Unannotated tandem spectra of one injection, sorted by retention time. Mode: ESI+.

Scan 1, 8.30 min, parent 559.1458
- over 60%: 89.0602	223.0625	281.0494	357.0620	373.0917	479.2411	557.2986	557.6304
- 25 to 60%: 219.1121	557.2557

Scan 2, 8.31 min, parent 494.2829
- over 60%: 491.3250
- 25 to 60%: 89.0592	133.0875	237.1199	315.2078	336.2664	469.2610	491.2566	492.3201

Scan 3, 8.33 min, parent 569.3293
- over 60%: 567.2891
- 25 to 60%: 133.0852	177.1123	538.2881	538.7863	566.9719	567.8117
- 5 to 25%: 73.0302	236.0952	329.1953

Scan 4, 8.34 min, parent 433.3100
- over 60%: 133.0886	156.9974	172.9941	179.0015	180.9837	194.9957	195.9926
- 25 to 60%: 165.9829	175.0026	295.1931

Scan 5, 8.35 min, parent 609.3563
- over 60%: 89.0594	133.0869
- 25 to 60%: 80.0545	190.1184	605.8348	607.2902	607.3240
- 5 to 25%: 209.0774	350.2753	387.1805

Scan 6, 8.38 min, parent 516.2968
- over 60%: 89.0608	350.2728	359.2787	368.2837	513.2781
- 25 to 60%: 350.7720	359.7791	513.5019	513.6126	513.9460

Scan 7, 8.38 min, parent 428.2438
- over 60%: 102.0719	155.1123	226.9510	301.2136	331.2146	393.2051	426.1994

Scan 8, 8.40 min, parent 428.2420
- over 60%: 117.0367	166.0868	237.1085	311.1747	384.2289

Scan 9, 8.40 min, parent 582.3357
- over 60%: 89.0595	133.0851	144.0792	166.0874
- 25 to 60%: 102.0619	195.0920	404.9651	407.7123	557.6420	579.2852

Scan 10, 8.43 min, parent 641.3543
- over 60%: 121.0133	391.3022
- 25 to 60%: 87.0422	89.0596	137.0075	144.0742	153.0063	283.2625
- 5 to 25%: 80.0534	133.0853

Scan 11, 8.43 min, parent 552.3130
- over 60%: 355.0674	371.1001
- 25 to 60%: 223.0626	297.0801	356.0698	550.6298
- 5 to 25%: 133.0876	357.0689	372.0976	373.0985

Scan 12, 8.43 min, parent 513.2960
- over 60%: 350.2725	359.2810
- 25 to 60%: 217.9651	368.2817	368.7834	510.2659	511.2619
- 5 to 25%: 144.0784	350.7748	351.2808

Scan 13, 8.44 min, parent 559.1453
- over 60%: 225.0607
- 25 to 60%: 87.0436	133.0884	301.0594	355.0722	357.0679	479.2170	537.2866	537.6201	557.3162

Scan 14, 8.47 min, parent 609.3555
- over 60%: 89.0609
- 25 to 60%: 133.0856	144.0772	178.1164	206.9084	226.9951	249.1302	279.8169	527.1985	605.8256

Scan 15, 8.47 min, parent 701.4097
- over 60%: 102.0680	133.0853	144.0765	177.1124	699.3718
- 25 to 60%: 73.0290	89.0577	146.0934	670.8649	699.8802

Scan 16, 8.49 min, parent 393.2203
- over 60%: 391.2071
- 25 to 60%: 164.1292	206.1267	212.1467	224.1319	233.1439	247.1032	253.1420	345.1571	346.1624

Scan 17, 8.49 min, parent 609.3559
- over 60%: 89.0595	133.0845	166.0889	605.8359
- 25 to 60%: 102.0693	124.0797	144.0765	221.1380	582.3146	607.3230

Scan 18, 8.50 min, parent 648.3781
- over 60%: 133.0872	166.0898	177.1116
- 25 to 60%: 124.0804	645.3583	645.5876	646.5756
- 5 to 25%: 144.0795	254.1446	646.3792

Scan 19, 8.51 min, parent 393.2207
- over 60%: 391.2039
- 25 to 60%: 194.1326	341.2770
- 5 to 25%: 141.0037	216.1336	350.2711	350.7798	355.1754	369.2487	391.1629

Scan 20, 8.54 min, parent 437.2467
- over 60%: 435.2193
- 25 to 60%: 165.9841
- 5 to 25%: 123.0406	139.0040	182.0203	184.9824	191.0736	194.9952	219.0233	435.7215

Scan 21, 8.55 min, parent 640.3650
- over 60%: 89.0595	133.0842	391.3020	638.6027
- 25 to 60%: 124.0798	144.0792	177.1123	188.1021	235.7927	625.5743

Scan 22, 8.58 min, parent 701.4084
- over 60%: 89.0593	133.0855
- 25 to 60%: 166.0904	177.1155	699.3760
- 5 to 25%: 102.0684	134.0894	144.0796	210.1145	235.7991

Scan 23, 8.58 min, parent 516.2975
- over 60%: 350.2741	359.2791	359.7784	368.2854
- 25 to 60%: 133.0832	341.2698	347.1789	369.7930	513.2746	513.6160

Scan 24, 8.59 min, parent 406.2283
- over 60%: 360.3265	391.1929
- 25 to 60%: 319.1313	341.2820	350.7799	359.2831	361.3218	377.1728	387.2275	389.1897

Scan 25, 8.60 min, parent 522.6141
- over 60%: 89.0582
- 25 to 60%: 221.1427	250.8038	313.2965	331.3060	368.2837	378.2784	402.2333	485.2527	494.7712

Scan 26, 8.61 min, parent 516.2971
- over 60%: 359.2829	359.7810
- 25 to 60%: 89.0601	350.2742	350.7766	360.2805	368.2842	513.2689	513.6052	513.9464

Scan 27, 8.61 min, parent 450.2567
- over 60%: 87.0440	144.0761	332.2805	447.3029	448.3105
- 25 to 60%: 89.0604	287.1104	347.1758	408.7652	435.3246

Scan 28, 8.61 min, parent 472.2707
- over 60%: 469.2566	469.9178
- 25 to 60%: 89.0581	194.9400	205.1070	307.1913	413.1974	442.2247

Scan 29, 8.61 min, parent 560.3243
- over 60%: 557.2972	557.6390
- 25 to 60%: 133.0842	249.1584	557.9751
- 5 to 25%: 189.1058	443.2050	529.2845	545.0474	558.2705

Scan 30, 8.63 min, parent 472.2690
- over 60%: 133.0863	469.2544
- 25 to 60%: 80.9492	123.0472	217.9586	246.9520	447.2828	453.3356	469.2106	469.3010

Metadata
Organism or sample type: Homo sapiens
Mass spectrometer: maXis
This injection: run type: standard; material: standard mix
Study: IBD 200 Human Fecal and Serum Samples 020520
